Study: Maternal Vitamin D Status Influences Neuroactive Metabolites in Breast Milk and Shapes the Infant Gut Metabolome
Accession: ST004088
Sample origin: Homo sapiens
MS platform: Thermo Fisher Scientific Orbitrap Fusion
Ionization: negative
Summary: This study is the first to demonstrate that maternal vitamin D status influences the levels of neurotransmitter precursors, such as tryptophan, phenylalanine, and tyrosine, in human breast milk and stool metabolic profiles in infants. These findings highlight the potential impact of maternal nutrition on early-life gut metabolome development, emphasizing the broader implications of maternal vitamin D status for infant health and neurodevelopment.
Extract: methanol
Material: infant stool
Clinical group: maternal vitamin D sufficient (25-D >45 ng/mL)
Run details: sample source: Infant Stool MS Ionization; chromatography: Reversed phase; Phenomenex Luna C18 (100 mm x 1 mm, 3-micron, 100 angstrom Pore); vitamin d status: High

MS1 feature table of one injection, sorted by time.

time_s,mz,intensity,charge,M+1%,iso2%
1158,472.3643,1.3e5,1,26,4
1161,116.9285,3.5e5,-,-,-
1162,359.2225,1.7e5,1,25,4
1168,374.2445,5.1e5,1,23,-
1170,420.2502,3.5e6,1,25,3
1171,158.0822,1.3e5,-,-,-
1175,158.0823,1.5e5,-,-,-
1187,116.9284,3.6e5,-,-,-
1189,335.2225,3.3e5,1,23,2
1190,116.9285,3.5e5,-,-,-
1192,158.0823,1.5e5,-,-,-
1196,293.1758,5.1e5,1,18,-
1200,116.9284,3.6e5,-,-,-
1202,116.9285,3.7e5,-,-,-
1202,311.2227,1.5e5,-,-,-
1214,437.2907,2.6e6,1,28,4
1214,391.2851,1.6e5,1,27,-
1222,116.9285,3.7e5,-,-,-
1223,311.2227,2.0e5,-,-,-
1225,158.0823,1.5e5,-,-,-
1226,116.9284,3.7e5,-,-,-
1227,168.9894,1.3e6,-,-,-
1229,116.9285,3.7e5,-,-,-
1230,116.9284,3.9e5,-,-,-
1235,116.9285,3.7e5,-,-,-
1237,116.9285,3.7e5,-,-,-
1238,158.0823,1.4e5,-,-,-
1238,481.3534,1.4e5,1,33,-
1241,158.0823,1.4e5,-,-,-
1249,116.9285,3.8e5,-,-,-
1250,116.9284,3.7e5,-,-,-
1250,158.0823,1.5e5,-,-,-
1252,158.0823,1.5e5,-,-,-
1256,116.9285,3.9e5,-,-,-
1258,469.2264,1.5e5,1,26,4
1261,158.0823,1.5e5,-,-,-
1263,116.9285,3.8e5,-,-,-
1266,255.2330,2.0e5,1,18,-
1266,356.2803,4.0e5,-,-,-
1271,116.9285,3.9e5,-,-,-
